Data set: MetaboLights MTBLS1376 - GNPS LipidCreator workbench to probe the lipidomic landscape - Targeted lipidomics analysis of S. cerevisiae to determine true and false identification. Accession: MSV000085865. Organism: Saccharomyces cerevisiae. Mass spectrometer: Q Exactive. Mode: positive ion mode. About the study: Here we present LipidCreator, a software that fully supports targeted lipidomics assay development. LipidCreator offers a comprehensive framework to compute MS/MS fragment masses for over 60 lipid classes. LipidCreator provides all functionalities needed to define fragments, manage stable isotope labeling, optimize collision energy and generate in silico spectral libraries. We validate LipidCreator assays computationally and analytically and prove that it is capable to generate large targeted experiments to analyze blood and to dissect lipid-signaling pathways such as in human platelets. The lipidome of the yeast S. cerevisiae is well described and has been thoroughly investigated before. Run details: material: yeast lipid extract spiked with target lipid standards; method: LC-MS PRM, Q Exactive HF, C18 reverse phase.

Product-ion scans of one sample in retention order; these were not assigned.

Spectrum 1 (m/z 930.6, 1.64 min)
strong (>30%): 212.0
medium (5-30%): 212.0 303.5 726.4 911.8
weak (<5%): 68.4 74.4 77.2 81.4 89.5 110.6 123.3 134.0 282.4 303.9 313.2 327.9 354.2

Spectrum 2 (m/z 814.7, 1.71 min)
strong (>30%): 211.7 211.8
medium (5-30%): 152.3 303.5 693.4 736.7
weak (<5%): 73.2 133.6 154.6 158.8 174.5 283.1 296.2 801.7

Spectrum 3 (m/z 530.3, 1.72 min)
strong (>30%): 212.0
medium (5-30%): 73.0 116.1 212.0 332.9 359.2 485.3 530.4
weak (<5%): 68.5 87.7 137.5 177.1 177.3 292.2 373.7 442.9 506.0 519.3

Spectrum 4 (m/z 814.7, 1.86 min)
strong (>30%): 211.7 211.8
medium (5-30%): 70.9 70.9 253.0 303.5
weak (<5%): 58.7 93.7 461.6

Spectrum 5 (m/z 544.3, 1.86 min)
strong (>30%): 211.8 211.8
medium (5-30%): 65.2 73.0 93.7 103.8 106.4 125.8 152.3 234.2 280.4 290.0 303.5 467.0 508.5
weak (<5%): 66.6 74.0 512.3

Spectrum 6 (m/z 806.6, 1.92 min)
strong (>30%): 212.0 212.0
medium (5-30%): 56.2 59.1 61.9 63.2 67.3 68.5 71.4 75.9 79.7 89.5 128.9 141.8 142.8 148.0 218.9 228.5

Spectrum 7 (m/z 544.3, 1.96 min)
strong (>30%): 212.0
medium (5-30%): 212.0 303.5
weak (<5%): 52.8 57.1 63.0 63.1 65.6 71.5 74.5 86.9 153.6 161.4 216.1 318.4 425.6 461.3 494.3

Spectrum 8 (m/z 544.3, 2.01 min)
strong (>30%): 211.8 211.8
medium (5-30%): 70.9 77.4 114.6 120.8 150.1 193.1 206.3 211.3 214.9 271.7 283.4 286.1 303.5 334.3 348.3 513.3

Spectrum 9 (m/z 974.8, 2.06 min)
strong (>30%): 212.0 212.0
medium (5-30%): 68.5 69.7 72.2 106.4 113.7 127.0 262.9 303.5 304.1 357.1 486.2 663.9 673.3 810.6 814.5 875.8

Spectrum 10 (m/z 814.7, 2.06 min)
strong (>30%): 211.7
medium (5-30%): 303.5
weak (<5%): 86.7 142.6 221.3 234.3 272.8 312.8 426.9 436.1 584.0

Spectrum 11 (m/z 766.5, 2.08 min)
strong (>30%): 212.0
medium (5-30%): 212.0 303.5
weak (<5%): 55.4 58.4 60.7 80.3 85.0 90.3 92.6 161.4 243.7 295.0 295.1 343.1 378.1 558.9 589.2

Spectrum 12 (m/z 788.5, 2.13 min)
strong (>30%): 212.0
medium (5-30%): 212.0 303.5
weak (<5%): 58.2 63.1 68.5 71.5 75.2 87.0 114.6 117.0 206.8 213.6 268.7 287.8 393.9 408.3 494.6

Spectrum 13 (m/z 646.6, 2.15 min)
strong (>30%): 212.0
medium (5-30%): 303.5
weak (<5%): 58.3 58.4 67.5 74.6 76.2 90.6 98.7 114.9 139.5 142.5 143.5 180.4 218.2 238.0 407.8 626.1

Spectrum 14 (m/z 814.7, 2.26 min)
strong (>30%): 211.7
medium (5-30%): 211.7 303.5
weak (<5%): 61.7 70.9 70.9 74.1 76.9 88.8 97.9 147.6 173.3 181.6 184.7 422.9 434.7 518.4 706.3

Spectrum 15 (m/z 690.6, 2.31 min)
strong (>30%): 212.0 212.0
medium (5-30%): 65.8 68.6 230.4 303.5 548.5 690.4
weak (<5%): 56.8 60.7 63.2 64.4 93.9 108.2 140.2 167.3 232.8 235.7

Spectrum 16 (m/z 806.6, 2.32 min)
strong (>30%): 212.0 212.0
medium (5-30%): 56.6 60.3 63.2 65.7 65.8 168.9 196.0 218.9 244.9 290.0 349.5 361.9 415.6 421.7 731.8
weak (<5%): 145.4

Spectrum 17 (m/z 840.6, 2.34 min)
strong (>30%): 212.0 212.0
medium (5-30%): 60.8 65.8 71.2 71.4 71.6 89.3 90.8 92.5 124.9 178.4 197.8 303.5 306.9 324.8 546.8

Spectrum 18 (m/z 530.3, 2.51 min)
strong (>30%): 212.0 212.0 359.2
medium (5-30%): 53.3 60.5 60.7 68.5 71.5 78.0 98.6 120.5 133.1 220.7 227.9 303.5 483.6 486.4 530.4

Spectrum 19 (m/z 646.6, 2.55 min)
strong (>30%): 212.0
medium (5-30%): 212.0 212.0 303.5
weak (<5%): 53.6 65.8 71.5 76.7 78.1 79.4 119.8 143.6 144.4 197.3 211.9 263.6 274.4 477.2

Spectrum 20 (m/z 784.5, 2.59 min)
strong (>30%): 212.0
medium (5-30%): 212.0 303.5 392.8
weak (<5%): 70.2 78.1 84.9 85.8 96.8 136.0 176.0 212.0 219.4 234.9 303.3 371.4 624.6 765.4

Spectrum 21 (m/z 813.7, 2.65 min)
strong (>30%): 212.0 212.0
medium (5-30%): 211.9 303.5
weak (<5%): 65.8 68.4 74.5 78.7 79.6 81.7 89.5 107.9 109.6 111.2 119.5 211.9 287.9

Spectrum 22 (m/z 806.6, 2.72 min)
strong (>30%): 212.0 212.0
medium (5-30%): 218.9 496.8
weak (<5%): 56.1 58.4 74.8 77.3 77.9 141.4 148.8 170.0 190.4 222.6 314.2 378.3 392.4 770.2

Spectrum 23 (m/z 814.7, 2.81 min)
strong (>30%): 211.7 211.7
medium (5-30%): 65.0 90.0 94.1 106.1 109.1 153.2 207.4 236.9 249.9 303.5 323.7 370.9 387.8

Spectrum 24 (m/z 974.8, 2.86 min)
strong (>30%): 212.0
medium (5-30%): 212.0 303.5
weak (<5%): 68.5 87.4 88.8 108.2 109.4 192.8 295.3 304.1 382.2 443.2 452.8 460.2 498.5 529.6 529.6

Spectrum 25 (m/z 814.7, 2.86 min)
strong (>30%): 211.7
medium (5-30%): 211.7 303.5
weak (<5%): 57.2 68.0 69.3 110.0 125.1 252.3 304.1

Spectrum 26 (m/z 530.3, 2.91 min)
strong (>30%): 212.0
medium (5-30%): 72.1 103.0 118.1 359.2 389.3 495.4 530.4
weak (<5%): 58.4 60.7 79.5 96.1 108.4 115.4 133.1 235.6 361.3 428.2

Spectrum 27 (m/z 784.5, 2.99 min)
strong (>30%): 212.0
medium (5-30%): 212.0 303.5 392.8
weak (<5%): 55.4 68.6 68.7 68.7 77.3 83.9 107.2 125.8 157.6 239.6 264.8 329.0 374.0 390.1

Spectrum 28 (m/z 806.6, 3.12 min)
strong (>30%): 212.0
medium (5-30%): 218.9 414.8
weak (<5%): 56.2 60.5 63.1 63.8 129.8 145.4 162.7 202.1 259.7 326.0 397.1 461.6

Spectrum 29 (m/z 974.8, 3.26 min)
strong (>30%): 212.0
medium (5-30%): 212.0 303.5 367.8
weak (<5%): 67.7 79.3 80.8 87.7 89.1 95.1 97.5 111.7 125.7 159.2 168.6 193.4 233.5 500.2

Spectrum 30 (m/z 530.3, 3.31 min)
strong (>30%): 212.0
medium (5-30%): 192.0 303.5 359.2 459.2 530.3 530.4
weak (<5%): 57.3 65.6 68.9 89.5 98.7 133.1 187.3 217.2 268.3 327.3 471.2
